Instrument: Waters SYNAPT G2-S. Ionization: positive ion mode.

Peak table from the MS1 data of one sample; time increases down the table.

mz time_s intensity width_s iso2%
187.111 45 1.3e3 8 -
263.140 45 1.3e3 8 -
128.062 45 1.3e3 7 -
129.070 45 1.2e3 7 -
253.143 45 1.2e3 7 -
135.092 45 1.2e3 10 -
215.107 45 1.2e3 8 -
199.147 45 1.2e3 7 -
222.112 45 1.2e3 9 -
299.165 45 1.2e3 4 -
173.096 45 1.1e3 9 -
213.162 45 1.1e3 7 -
236.165 45 1.1e3 7 -
275.127 45 1.1e3 9 -
138.055 45 1.1e3 9 -
278.105 45 1.0e3 9 -
161.060 45 1.0e3 9 -
218.118 46 1.7e3 7 -
120.081 46 1.6e3 9 -
231.112 46 1.5e3 9 -
194.081 46 1.5e3 9 -
376.217 46 1.5e3 3 -
265.179 46 1.5e3 7 -
195.138 46 1.5e3 12 -
257.128 46 1.4e3 7 -
232.097 46 1.3e3 8 -
254.138 46 1.3e3 8 -
147.044 46 1.2e3 7 -
141.069 46 8.7e2 9 -
293.137 46 8.4e2 13 -
128.071 46 8.3e2 12 -
111.081 46 6.6e2 16 -
280.153 47 2.3e3 7 -
210.149 47 1.8e3 6 -
193.086 47 1.7e3 11 -
250.093 47 1.7e3 6 -
370.221 47 1.6e3 5 -
198.112 47 1.6e3 11 -
162.022 47 1.5e3 3 -
258.169 47 1.5e3 8 -
